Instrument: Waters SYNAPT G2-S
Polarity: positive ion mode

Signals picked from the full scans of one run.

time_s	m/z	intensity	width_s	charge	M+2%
24	608.3875	1.0e4	10	1	-
24	625.4641	1.0e4	8	1	-
24	669.4903	9.4e3	8	1	-
24	299.2942	7.7e3	7	-	-
24	713.5162	7.5e3	8	1	-
24	271.2629	6.9e3	7	-	-
24	620.5084	6.5e3	11	1	-
24	757.5414	5.3e3	8	1	-
24	487.3235	4.7e3	7	-	-
24	635.3820	4.5e3	8	1	-
24	163.0391	4.3e3	5	-	-
24	427.3564	4.3e3	9	-	-
24	703.5047	4.0e3	10	2	-
24	110.0603	3.8e3	5	-	-
24	685.4663	3.7e3	6	-	-
24	575.3759	3.6e3	9	-	-
24	758.5556	3.5e3	10	-	-
24	801.5695	3.5e3	8	1	-
24	409.1828	3.3e3	4	-	-
24	429.3725	3.3e3	9	-	-
24	839.2871	3.0e3	8	-	-
24	311.2936	2.9e3	11	-	-
24	845.5943	2.6e3	9	-	-
24	641.4395	2.6e3	5	-	-
24	621.3681	2.5e3	10	-	-
24	679.4079	2.5e3	9	-	-
24	533.3645	2.4e3	4	-	-
24	284.2943	2.4e3	9	-	-
24	817.5436	2.4e3	6	-	-
24	441.2350	2.3e3	8	-	-
24	379.7036	2.2e3	6	-	-
24	634.4510	2.2e3	8	-	-
24	637.3044	2.2e3	9	-	-
24	904.6909	1.9e3	8	-	-
24	832.5027	1.9e3	9	-	-
24	310.3104	1.9e3	14	-	-
24	384.2362	1.8e3	6	-	-
24	972.7187	1.8e3	10	-	-
24	282.2790	1.7e3	11	-	-
24	766.5282	1.6e3	8	-	-
24	744.4482	1.6e3	10	-	-
24	721.5056	1.4e3	14	-	-
25	581.4377	5.8e3	9	1	-
25	89.0599	3.0e3	10	-	-
25	495.2646	2.7e3	9	-	-
25	613.3404	2.5e3	9	-	-
25	265.2525	2.4e3	14	-	-
25	408.1282	2.3e3	10	-	-
25	369.3504	2.2e3	18	-	-
25	443.3504	2.0e3	8	-	-
25	325.2726	1.9e3	10	-	-
26	663.4522	3.7e4	12	1	13
26	701.4081	1.3e4	14	1	19
26	685.4343	9.7e3	12	1	-
26	607.3900	9.2e3	12	-	-
26	551.3279	3.6e3	13	1	-
26	392.1559	3.2e3	11	-	-
26	422.1448	2.0e3	11	-	-
26	537.4112	1.7e3	7	-	-
26	519.1424	1.4e3	6	-	-
27	167.1295	1.9e3	17	-	-
28	406.1719	3.2e3	12	-	-
28	140.1183	1.9e3	16	-	-
28	154.1340	1.6e3	16	-	-
28	166.1338	1.2e3	15	-	-
29	647.4572	2.1e3	16	1	-
31	231.1367	8.2e2	9	-	-
31	222.1717	8.1e2	16	-	-
31	208.1554	7.8e2	13	-	-
32	637.4823	1.4e3	18	-	-
32	209.1895	8.9e2	9	-	-
32	152.0820	7.0e2	17	-	-
32	251.2369	6.5e2	26	-	-
33	653.4564	1.9e3	22	1	-
33	152.1015	8.7e2	7	-	-
33	261.1825	8.5e2	13	-	-
33	442.3006	6.9e2	21	-	-
33	609.3807	6.6e2	6	-	-
33	719.5200	6.2e2	20	-	-
34	204.1244	8.4e2	13	-	-
34	415.2722	4.9e2	11	-	-
35	475.1526	5.0e2	5	-	-
35	761.5666	4.5e2	24	-	-
36	195.1597	8.5e2	14	-	-
36	301.1402	5.6e2	9	-	-
36	362.2207	5.5e2	9	-	-
36	136.0757	4.4e2	10	-	-
37	156.1497	7.1e2	10	-	-
37	258.0769	6.6e2	7	-	-
37	348.0694	4.4e2	12	-	-
38	193.1247	7.1e2	10	-	-
38	250.1182	6.6e2	13	-	-
38	133.1015	4.9e2	8	-	-
38	803.6497	4.6e2	7	-	-
40	364.0732	6.7e2	7	-	-
40	252.9066	5.7e2	13	-	-
40	125.9643	5.5e2	10	-	-
40	121.1014	4.1e2	11	-	-
41	580.5338	6.1e2	11	-	-
41	283.2622	5.6e2	5	-	-
41	167.0351	3.9e2	10	-	-
42	179.9890	9.7e2	21	-	-
42	684.6472	5.1e2	12	-	-
42	183.1936	4.7e2	7	-	-
42	146.0024	4.2e2	11	-	-
42	219.1033	3.6e2	8	-	-
43	694.6317	7.2e2	10	-	-
43	603.5326	7.2e2	20	-	-
43	431.2399	6.3e2	16	-	-
43	845.6957	5.9e2	19	-	-
43	278.8338	5.3e2	9	-	-
43	368.0504	5.2e2	11	-	-
44	240.0258	6.6e2	20	-	-
44	311.1651	6.1e2	16	-	-
44	635.4995	5.5e2	6	-	-
44	188.0062	4.1e2	7	-	-
47	173.0137	5.3e2	14	-	-
47	597.0832	4.4e2	16	-	-
47	92.9668	4.2e2	18	-	-
48	123.0803	6.6e2	15	-	-
48	171.1000	6.1e2	21	-	-
48	317.1497	5.0e2	10	-	-
48	506.1848	4.7e2	9	-	-
48	195.1414	4.3e2	9	-	-
50	245.8652	6.3e2	14	-	-
50	370.3541	5.4e2	10	-	-
51	231.1352	7.7e2	5	-	-
51	458.7855	4.6e2	7	-	-
52	273.1654	5.0e2	10	-	-
53	309.1482	6.5e2	9	-	-
53	708.5606	5.3e2	11	-	-
